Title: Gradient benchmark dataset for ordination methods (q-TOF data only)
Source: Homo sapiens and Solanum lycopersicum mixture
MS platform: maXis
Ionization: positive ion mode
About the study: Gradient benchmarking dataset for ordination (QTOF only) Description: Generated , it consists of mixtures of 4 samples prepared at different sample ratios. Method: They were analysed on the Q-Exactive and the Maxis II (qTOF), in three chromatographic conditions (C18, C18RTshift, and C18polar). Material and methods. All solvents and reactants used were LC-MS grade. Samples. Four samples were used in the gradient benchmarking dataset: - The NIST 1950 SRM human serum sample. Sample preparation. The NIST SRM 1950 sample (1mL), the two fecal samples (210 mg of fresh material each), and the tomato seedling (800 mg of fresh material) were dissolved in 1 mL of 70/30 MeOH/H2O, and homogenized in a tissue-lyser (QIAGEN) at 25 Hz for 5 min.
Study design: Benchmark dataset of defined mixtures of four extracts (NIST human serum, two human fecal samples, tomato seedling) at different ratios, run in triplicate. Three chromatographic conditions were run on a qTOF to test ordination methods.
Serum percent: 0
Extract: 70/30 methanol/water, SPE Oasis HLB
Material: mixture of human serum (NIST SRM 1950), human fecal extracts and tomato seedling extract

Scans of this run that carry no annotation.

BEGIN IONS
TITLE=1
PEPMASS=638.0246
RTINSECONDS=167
613.3412 4
602.0265 5
525.2766 3
437.2387 4
393.2145 3
375.2016 5
283.1750 13
239.1508 8
232.1259 4
221.1367 15
188.1040 8
177.1113 56
174.0729 4
166.0908 4
159.0992 5
155.0980 4
146.0925 4
144.0766 10
134.0900 5
133.0847 100
131.0721 3
124.0799 12
117.0868 4
115.0735 5
113.0598 6
102.0643 4
89.0580 23
87.0433 8
END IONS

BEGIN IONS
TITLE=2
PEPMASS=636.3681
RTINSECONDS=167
567.2933 4
525.2875 3
508.1911 4
507.2794 3
479.2463 4
460.2842 4
386.1656 3
331.1750 6
288.1496 4
283.1749 10
277.0910 3
243.1159 3
236.1109 3
221.1386 18
207.0449 5
199.0886 4
188.1033 8
178.1151 5
177.1112 61
175.0946 5
168.1011 4
166.0891 6
159.0975 3
137.0572 4
135.0947 3
134.0863 8
133.0847 100
131.0707 5
124.0782 5
117.0899 6
113.0575 7
102.0681 11
90.0612 4
89.0595 29
87.0411 4
END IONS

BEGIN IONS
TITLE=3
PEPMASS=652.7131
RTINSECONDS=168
569.3170 4
551.3127 4
435.2285 4
419.2241 4
393.2080 3
331.1728 6
303.1102 3
301.1071 3
288.1653 3
287.1523 8
283.1751 14
265.1584 3
243.1206 6
239.1533 8
232.1329 4
222.1456 4
221.1371 14
219.1221 5
210.1236 3
207.0581 4
195.0657 3
179.1211 6
178.1113 5
177.1096 48
175.0994 6
166.0911 9
159.0996 5
155.0982 8
144.0736 9
133.0842 100
131.0718 10
124.0775 11
117.0876 12
90.0633 3
89.0588 27
87.0421 9
END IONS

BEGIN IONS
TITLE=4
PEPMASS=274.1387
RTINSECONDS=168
190.0606 12
189.0541 100
172.0495 5
171.0440 16
161.0597 34
153.0143 3
151.0962 7
149.0548 3
147.0430 25
143.0474 29
133.0632 21
123.0423 15
120.0515 3
119.0475 5
115.0516 23
105.0645 4
END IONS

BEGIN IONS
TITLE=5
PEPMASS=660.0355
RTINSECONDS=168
660.0302 21
658.3685 11
657.3621 14
639.3536 11
613.3463 8
595.3301 11
569.3181 8
551.3071 7
481.2535 13
463.1949 8
437.2321 20
393.2074 9
349.1841 9
345.1526 9
305.1516 8
287.1443 8
283.1762 21
263.1389 9
240.1089 7
239.1516 7
232.1290 9
221.1363 21
210.1131 12
199.0931 9
188.1011 13
180.1024 12
177.1113 95
168.1070 7
144.0733 10
134.0891 12
133.0835 100
133.0605 8
131.0753 9
124.0799 8
89.0595 32
87.0415 10
END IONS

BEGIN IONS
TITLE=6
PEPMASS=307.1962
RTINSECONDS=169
247.1780 25
186.0745 3
184.1199 5
183.1195 10
182.1162 100
180.1015 5
165.1080 6
164.1057 22
147.0835 4
136.1172 5
136.0740 3
124.1029 4
123.0990 10
123.0823 4
122.0954 83
119.0791 3
110.0960 7
108.0789 9
105.0721 3
END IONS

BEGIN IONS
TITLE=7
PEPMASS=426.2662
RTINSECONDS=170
410.2989 7
392.1883 3
303.1718 5
302.1910 16
301.1902 100
300.1853 17
300.0694 4
287.1050 4
283.1824 3
277.1011 4
272.1568 11
271.1448 4
262.0360 4
257.1269 3
251.0823 5
249.0702 4
233.0820 4
229.1602 4
220.1380 3
207.0265 4
189.1256 4
182.0910 6
181.9853 4
180.1049 6
178.0835 8
177.0042 4
161.1294 5
157.0971 6
150.0906 5
137.0568 6
134.0892 4
133.0614 3
126.0901 3
123.0987 5
122.0962 15
END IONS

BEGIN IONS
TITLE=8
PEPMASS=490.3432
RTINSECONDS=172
472.3427 6
444.3182 8
443.3153 19
413.3223 7
412.3205 36
395.2910 8
383.2956 12
274.2240 18
273.2209 100
256.2157 8
255.2104 29
215.1790 3
162.1355 4
161.1322 30
159.1163 4
149.0948 11
147.1185 5
147.0795 15
145.0992 5
135.0790 23
123.0779 3
95.0835 3
END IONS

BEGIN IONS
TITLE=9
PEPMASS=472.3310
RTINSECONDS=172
444.3227 11
443.3149 14
412.3210 29
383.3121 5
378.1024 7
377.1006 4
332.1127 4
295.1051 5
274.2255 11
273.2204 100
271.2089 5
269.0475 5
257.0435 10
256.2178 8
255.2101 45
254.0823 4
235.0939 4
234.0861 4
215.1789 10
202.1666 5
161.1318 45
161.0979 5
159.1136 7
149.0945 11
147.0788 15
143.0863 5
136.0705 6
135.0795 9
133.0628 6
131.0851 5
126.0943 5
123.0781 8
121.1032 4
119.0839 5
110.0536 5
95.0850 4
END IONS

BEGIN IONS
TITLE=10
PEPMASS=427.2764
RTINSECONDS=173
427.2738 24
412.3221 6
411.3136 11
410.3074 60
355.1210 7
351.1640 8
304.1413 7
301.1954 11
300.1798 7
295.2090 9
295.1376 6
274.2178 8
273.2228 55
271.2114 9
255.2113 22
255.1575 7
251.0778 9
230.1540 10
229.1525 8
190.0815 10
187.1087 8
173.0923 12
162.0620 6
161.1318 36
161.0912 8
160.0802 9
159.1113 8
147.1163 8
138.0886 19
137.0780 14
137.0621 6
136.0748 100
121.0644 34
105.0707 18
100.0778 8
84.0742 6
END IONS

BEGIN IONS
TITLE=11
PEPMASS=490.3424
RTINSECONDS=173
472.3367 6
444.3198 4
443.3160 17
413.3264 8
412.3204 26
395.2928 6
383.2933 8
274.2227 19
273.2206 100
271.2034 3
256.2111 6
255.2106 37
215.1767 4
162.1360 5
161.1316 29
159.1163 5
149.0961 16
147.1158 8
147.0789 12
136.0824 4
135.1154 4
135.0792 28
123.0774 5
END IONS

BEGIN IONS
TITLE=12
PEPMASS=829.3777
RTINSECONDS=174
474.2061 4
356.1955 11
338.1844 14
311.1931 6
310.1906 8
293.1310 5
282.1152 3
251.1578 17
250.1545 100
146.0600 3
137.0685 3
END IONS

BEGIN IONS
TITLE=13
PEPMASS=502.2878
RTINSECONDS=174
502.2951 17
485.1545 5
484.2105 5
462.1527 7
388.1251 6
383.3542 28
382.3459 100
365.3777 6
345.1458 7
332.1657 7
331.1601 5
313.0728 5
297.1189 6
259.1089 5
245.0737 5
211.1060 8
204.0640 5
203.1667 6
203.1463 6
199.1474 8
191.0326 5
187.1428 5
177.0893 6
175.1459 5
168.0998 6
165.0523 6
161.1347 8
159.0958 5
149.0940 7
139.0369 6
137.0217 5
129.0745 6
123.1146 5
123.0785 6
123.0330 9
END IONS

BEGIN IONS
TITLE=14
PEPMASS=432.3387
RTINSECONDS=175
416.3458 7
415.3407 22
414.3361 100
273.2215 6
255.2101 5
161.1321 6
112.0738 14
END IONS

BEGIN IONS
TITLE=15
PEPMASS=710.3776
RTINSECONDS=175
708.3784 39
622.0335 8
586.3096 62
585.3077 100
584.3038 16
583.3647 8
524.2772 11
511.2703 24
467.2856 11
461.2023 13
460.2210 27
460.1678 7
459.2109 14
458.2126 10
398.1774 10
384.1258 7
343.1709 7
342.1952 7
325.1610 8
311.1679 7
311.1198 7
303.1343 7
303.0964 7
294.1307 7
293.1288 42
285.1086 8
276.1302 7
251.1021 11
238.9939 7
197.1245 7
180.0990 9
179.0727 7
164.0692 11
137.0570 13
136.0727 10
100.0606 8
END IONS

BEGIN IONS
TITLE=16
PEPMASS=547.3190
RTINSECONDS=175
547.3263 14
494.0144 4
424.2561 12
423.2508 16
422.2458 9
301.1897 7
300.1814 52
299.1745 100
285.1582 3
END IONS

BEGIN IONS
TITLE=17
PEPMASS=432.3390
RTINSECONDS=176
416.3497 11
415.3390 31
414.3356 100
273.2208 6
255.2111 5
161.1302 8
112.0737 15
END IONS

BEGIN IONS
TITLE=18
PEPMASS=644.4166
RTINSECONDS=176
642.3363 10
628.4038 11
627.4202 18
626.4082 44
608.4036 19
602.0253 19
590.3939 8
546.3487 11
528.3461 10
522.1993 8
517.2336 9
511.3392 10
510.3289 22
492.3297 15
451.6669 9
388.1280 10
300.0654 10
297.9954 9
275.1283 12
269.1339 11
255.1395 8
254.1466 47
247.0703 8
236.1165 10
235.0814 14
209.1331 10
208.1510 9
180.1046 15
177.0561 11
168.0983 16
167.0689 10
165.0484 10
156.0749 100
155.0705 8
129.1065 8
110.0694 20
END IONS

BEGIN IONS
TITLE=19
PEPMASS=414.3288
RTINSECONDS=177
412.3177 13
398.3389 13
396.3296 8
373.0989 11
355.0888 7
337.0746 17
307.0650 6
302.8047 6
301.2516 6
274.2277 12
273.2204 36
255.2234 6
241.0525 8
223.0882 7
222.0484 7
209.0777 7
208.0584 7
196.1297 7
178.0420 7
177.0954 6
175.1477 7
161.1316 21
149.1295 7
145.0627 7
140.1063 11
139.0551 6
138.0898 6
135.1174 7
134.0998 6
133.1024 8
124.1091 8
123.0804 7
119.0836 10
113.0781 8
112.0753 100
109.1024 8
END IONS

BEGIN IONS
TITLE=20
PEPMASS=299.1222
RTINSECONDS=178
263.1082 6
248.0822 9
247.0744 3
245.0937 9
235.1075 11
233.0981 4
231.0767 4
226.0768 3
221.0910 3
219.0775 3
217.1029 6
215.0881 4
194.0736 4
173.0605 4
159.0796 7
149.0569 8
147.0787 3
145.0631 39
134.0683 13
133.0636 76
131.0839 3
131.0460 3
121.0611 6
117.0699 3
115.0521 5
108.0498 6
107.0475 100
105.0687 24
103.0551 5
END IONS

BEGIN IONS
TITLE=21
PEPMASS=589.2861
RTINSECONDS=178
558.0209 20
468.2478 11
467.2301 19
466.2303 89
465.2227 100
464.2168 68
464.1780 12
451.2016 6
450.2050 34
450.1639 10
448.2271 9
421.2236 9
406.2127 15
405.2082 6
392.1948 11
390.1739 8
344.1701 15
332.1066 6
329.1548 9
315.1078 6
302.1020 7
301.1538 8
300.1805 7
299.1419 21
290.1539 6
289.1484 7
289.0870 8
287.1341 6
285.1458 7
190.1293 6
175.1121 8
166.0841 7
161.1290 6
147.1202 7
133.0638 15
100.1146 6
END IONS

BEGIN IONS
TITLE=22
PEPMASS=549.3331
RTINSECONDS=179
426.2699 6
425.2656 19
424.2585 12
301.1856 19
300.1819 100
299.1747 47
END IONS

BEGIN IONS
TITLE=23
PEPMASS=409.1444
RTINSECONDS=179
377.1251 21
336.0826 12
335.0886 8
334.0836 51
306.0529 10
303.0904 10
296.0862 8
295.0982 9
294.0882 30
288.0437 15
261.0509 6
260.0481 29
250.0417 7
248.0484 26
244.0540 6
240.0591 14
238.0626 57
233.0599 7
232.0511 18
222.0496 16
221.0536 9
220.0521 74
213.0764 7
209.0621 11
208.0592 94
207.0396 13
206.0359 100
202.0861 8
178.0418 14
176.0340 12
170.0593 46
167.0069 7
165.0090 30
149.0147 9
142.0644 8
137.0140 8
END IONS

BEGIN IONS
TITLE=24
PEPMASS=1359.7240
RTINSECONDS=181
954.6147 6
953.6151 9
935.6042 6
501.3174 7
499.3033 17
483.3092 14
482.2959 8
481.2948 27
471.3099 13
465.3005 13
457.3248 6
456.3185 15
455.3140 60
454.3045 8
453.2990 34
451.2838 10
439.3152 13
438.3078 27
437.3039 100
436.2934 7
435.2897 19
419.2944 19
417.2779 7
409.3102 18
392.3038 8
391.2991 24
247.1682 14
245.1901 8
235.1328 32
203.1788 22
201.1618 19
191.1792 8
189.1624 8
187.1473 18
175.1468 7
173.1325 10
END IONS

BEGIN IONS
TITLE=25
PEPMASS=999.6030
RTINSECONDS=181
953.6147 9
482.2958 10
481.2935 30
471.3108 11
465.2986 16
456.3238 13
455.3137 55
453.3004 34
451.2838 16
439.3156 10
438.3075 30
437.3028 100
435.2872 28
420.2969 9
419.2947 24
417.2835 10
410.3159 10
409.3109 27
407.2895 9
392.2998 12
391.2976 41
247.1682 13
245.1521 9
235.1326 55
203.1789 20
202.1682 9
201.1626 45
199.1462 10
191.1769 15
191.1427 14
189.1627 23
188.1511 11
187.1465 46
185.1315 13
175.1470 14
173.1305 24
END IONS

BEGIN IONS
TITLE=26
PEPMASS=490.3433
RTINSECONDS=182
473.3434 5
472.3420 18
432.3348 5
431.3335 28
430.3304 100
413.3224 12
412.3198 38
401.3054 4
384.2951 10
383.2936 36
274.2228 15
273.2203 78
256.2130 6
255.2110 26
215.1774 3
179.1088 4
178.1212 4
165.0899 7
164.1073 3
161.1316 31
161.0947 8
156.1007 3
147.1148 4
145.0993 4
135.0782 3
121.0629 6
END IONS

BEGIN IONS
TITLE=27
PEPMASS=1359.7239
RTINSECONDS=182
953.6110 7
935.5954 8
501.3156 8
499.3041 15
483.3064 14
482.2986 8
481.2947 36
473.3320 8
471.3109 12
469.2916 8
465.2960 13
457.3275 9
456.3174 19
455.3137 62
454.3001 11
453.2982 34
451.2815 10
439.3188 13
438.3073 25
437.3040 100
436.2928 7
435.2869 26
419.2936 21
417.2799 8
409.3097 19
407.2932 8
391.2993 25
247.1678 15
245.1895 7
235.1327 39
203.1790 25
201.1618 24
191.1786 21
189.1598 10
187.1470 24
173.1322 12
END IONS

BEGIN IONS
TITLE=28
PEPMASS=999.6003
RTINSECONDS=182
481.2954 35
471.3071 10
456.3153 16
455.3166 46
453.2986 36
451.2786 10
439.3181 13
438.3076 24
437.3047 100
435.2849 26
419.2924 39
417.2758 9
410.3134 9
409.3097 21
392.3035 14
391.2981 35
259.1684 9
247.1684 12
235.1320 50
221.1510 9
213.1606 9
203.1787 30
202.1667 11
201.1633 45
191.1781 30
191.1435 16
189.1613 18
189.1257 15
188.1532 9
187.1472 39
185.1322 14
175.1484 14
173.1320 20
163.1472 10
155.0690 9
145.1009 13
END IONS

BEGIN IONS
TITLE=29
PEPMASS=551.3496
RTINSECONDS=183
549.3428 3
428.2811 4
427.2776 26
426.2740 100
425.2652 4
302.1938 13
301.1897 73
300.1824 26
299.1741 11
END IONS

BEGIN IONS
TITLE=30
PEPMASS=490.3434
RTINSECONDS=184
473.3449 5
472.3415 15
432.3369 4
431.3340 28
430.3305 100
413.3229 10
412.3202 34
384.2971 8
383.2937 31
274.2243 11
273.2207 57
256.2133 4
255.2103 21
178.1220 5
165.0902 6
161.1315 20
161.0954 6
156.1001 3
147.1156 4
121.0634 6
END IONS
